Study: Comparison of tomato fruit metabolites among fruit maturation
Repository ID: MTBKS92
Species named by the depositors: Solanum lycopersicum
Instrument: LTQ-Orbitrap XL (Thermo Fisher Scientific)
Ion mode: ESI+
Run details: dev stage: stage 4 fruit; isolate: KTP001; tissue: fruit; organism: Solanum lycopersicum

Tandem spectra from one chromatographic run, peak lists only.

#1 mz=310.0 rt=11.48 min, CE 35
> 114.0 53;
> 148.0 34;
> 201.9 37;
> 203.8 79;
> 209.0 28;
> 243.9 145;
> 245.0 32;
> 246.0 321;
> 247.0 43;
> 265.0 70;
> 267.9 423;
> 281.9 1000;
> 292.1 88;
> 309.9 866

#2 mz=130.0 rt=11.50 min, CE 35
> 83.8 383;
> 102.0 9;
> 112.0 9;
> 129.9 1000

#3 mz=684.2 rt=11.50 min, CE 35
> 213.0 53;
> 230.9 275;
> 248.9 141;
> 252.9 29;
> 338.9 21;
> 357.0 83;
> 362.9 48;
> 374.3 57;
> 375.0 188;
> 380.9 66;
> 392.8 671;
> 410.7 1000;
> 542.6 55;
> 560.1 35

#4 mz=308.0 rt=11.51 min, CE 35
> 174.9 24;
> 178.8 39;
> 202.0 144;
> 207.9 37;
> 209.0 42;
> 243.9 609;
> 245.0 109;
> 265.9 380;
> 272.9 25;
> 279.9 1000;
> 289.5 27;
> 290.2 88;
> 291.0 33;
> 307.9 862

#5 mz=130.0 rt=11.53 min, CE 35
> 83.8 357;
> 101.8 11;
> 111.9 9;
> 129.8 1000

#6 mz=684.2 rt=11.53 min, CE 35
> 213.0 55;
> 230.9 298;
> 248.9 150;
> 345.1 33;
> 357.0 71;
> 363.0 56;
> 374.3 36;
> 375.0 218;
> 381.0 60;
> 392.8 716;
> 410.1 148;
> 410.9 1000;
> 542.5 85;
> 560.1 46

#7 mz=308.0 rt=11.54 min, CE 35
> 174.8 31;
> 179.0 30;
> 201.9 183;
> 207.9 33;
> 208.9 40;
> 243.9 594;
> 244.9 100;
> 263.0 27;
> 265.8 413;
> 273.0 22;
> 279.9 1000;
> 281.0 30;
> 290.1 138;
> 307.9 811

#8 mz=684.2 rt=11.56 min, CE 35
> 212.9 66;
> 230.9 313;
> 248.8 172;
> 253.0 37;
> 345.0 34;
> 356.9 71;
> 363.0 54;
> 374.8 286;
> 380.9 69;
> 392.8 771;
> 410.1 153;
> 410.7 1000;
> 542.5 73;
> 560.0 51

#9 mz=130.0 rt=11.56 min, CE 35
> 83.7 370;
> 101.8 11;
> 111.9 9;
> 129.8 1000

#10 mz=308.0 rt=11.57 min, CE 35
> 174.8 33;
> 178.9 32;
> 201.9 181;
> 208.1 46;
> 208.9 28;
> 243.9 599;
> 244.9 91;
> 263.0 28;
> 265.9 425;
> 267.0 26;
> 279.9 1000;
> 289.9 130;
> 291.0 25;
> 308.0 867

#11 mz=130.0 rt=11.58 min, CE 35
> 83.8 367;
> 102.0 11;
> 112.0 10;
> 129.8 1000

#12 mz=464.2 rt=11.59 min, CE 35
> 145.0 60;
> 162.9 128;
> 171.1 31;
> 231.0 44;
> 249.0 38;
> 271.0 29;
> 284.9 845;
> 288.8 44;
> 324.8 1000;
> 446.2 24

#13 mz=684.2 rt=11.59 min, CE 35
> 212.9 58;
> 230.9 249;
> 248.8 135;
> 344.9 42;
> 357.0 63;
> 363.0 56;
> 374.2 32;
> 375.0 206;
> 380.8 75;
> 392.8 635;
> 410.7 1000;
> 542.9 45;
> 560.0 38;
> 666.1 31

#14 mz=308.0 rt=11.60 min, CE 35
> 178.9 50;
> 201.8 168;
> 208.0 40;
> 209.1 33;
> 222.7 23;
> 243.9 545;
> 244.9 74;
> 265.8 430;
> 272.7 25;
> 279.9 1000;
> 281.1 28;
> 290.0 113;
> 290.9 44;
> 308.0 906

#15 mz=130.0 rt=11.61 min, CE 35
> 83.8 371;
> 102.0 12;
> 112.0 8;
> 129.8 1000

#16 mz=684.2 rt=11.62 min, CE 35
> 213.0 72;
> 230.8 328;
> 248.7 223;
> 356.9 79;
> 363.0 48;
> 374.9 290;
> 380.9 72;
> 392.9 765;
> 410.2 271;
> 410.9 1000;
> 542.6 88;
> 560.1 52;
> 648.3 45;
> 666.1 71

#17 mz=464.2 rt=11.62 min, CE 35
> 144.9 57;
> 163.0 136;
> 171.1 79;
> 201.0 20;
> 213.0 24;
> 231.1 56;
> 249.0 48;
> 270.7 23;
> 284.8 833;
> 288.8 57;
> 324.9 1000;
> 446.1 34;
> 446.9 36

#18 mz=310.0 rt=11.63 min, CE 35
> 113.9 42;
> 147.0 50;
> 147.9 64;
> 202.0 68;
> 203.8 89;
> 209.0 30;
> 210.9 25;
> 244.0 153;
> 245.9 341;
> 246.9 52;
> 267.9 363;
> 281.9 1000;
> 292.0 81;
> 309.9 828

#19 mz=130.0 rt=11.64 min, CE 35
> 83.8 367;
> 101.9 9;
> 111.9 11;
> 129.9 1000

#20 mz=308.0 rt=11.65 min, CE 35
> 174.8 24;
> 178.9 49;
> 180.2 23;
> 201.9 163;
> 208.0 35;
> 209.1 48;
> 243.9 567;
> 245.0 91;
> 265.8 382;
> 279.9 1000;
> 290.0 92;
> 291.1 40;
> 307.9 890

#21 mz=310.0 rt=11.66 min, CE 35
> 113.9 40;
> 147.9 53;
> 201.9 44;
> 203.8 103;
> 208.0 40;
> 208.9 29;
> 243.9 177;
> 245.0 40;
> 246.0 352;
> 246.9 46;
> 267.9 355;
> 281.9 1000;
> 292.0 117;
> 309.9 797

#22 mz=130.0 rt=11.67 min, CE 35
> 83.8 354;
> 101.9 11;
> 112.0 9;
> 129.8 1000

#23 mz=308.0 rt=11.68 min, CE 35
> 174.9 25;
> 179.0 52;
> 202.0 160;
> 208.1 29;
> 209.0 41;
> 243.9 599;
> 245.0 81;
> 262.9 27;
> 265.8 423;
> 272.9 24;
> 279.9 1000;
> 290.0 94;
> 290.9 39;
> 307.9 924

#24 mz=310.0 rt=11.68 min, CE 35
> 113.9 54;
> 148.1 32;
> 201.9 38;
> 203.8 93;
> 208.0 26;
> 209.0 43;
> 243.9 154;
> 245.8 303;
> 247.0 45;
> 265.1 31;
> 267.8 385;
> 281.9 1000;
> 292.1 105;
> 309.9 751

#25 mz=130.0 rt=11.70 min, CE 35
> 83.8 346;
> 101.9 9;
> 111.9 9;
> 129.9 1000

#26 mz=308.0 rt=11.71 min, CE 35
> 174.9 24;
> 178.9 29;
> 201.9 148;
> 208.0 47;
> 209.0 44;
> 243.9 570;
> 244.9 92;
> 265.8 420;
> 279.9 1000;
> 280.9 35;
> 290.0 101;
> 291.0 39;
> 307.9 911

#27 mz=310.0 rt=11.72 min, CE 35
> 113.9 55;
> 147.0 25;
> 201.9 48;
> 203.9 68;
> 243.9 193;
> 244.9 39;
> 246.0 325;
> 247.0 48;
> 265.0 24;
> 267.9 455;
> 281.9 1000;
> 292.0 116;
> 293.0 26;
> 309.9 794

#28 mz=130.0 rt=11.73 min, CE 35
> 83.8 351;
> 101.9 10;
> 111.9 8;
> 129.9 1000

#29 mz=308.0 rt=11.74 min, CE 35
> 178.9 32;
> 201.9 168;
> 208.0 60;
> 209.0 31;
> 243.9 526;
> 245.1 88;
> 263.1 24;
> 265.8 381;
> 272.3 29;
> 279.9 1000;
> 289.2 33;
> 290.1 91;
> 291.1 36;
> 307.9 824

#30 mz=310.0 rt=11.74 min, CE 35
> 114.0 73;
> 201.8 52;
> 203.8 99;
> 208.0 32;
> 209.1 45;
> 243.9 162;
> 245.0 45;
> 245.9 334;
> 247.1 36;
> 267.9 431;
> 268.9 26;
> 281.9 1000;
> 292.0 69;
> 309.9 799
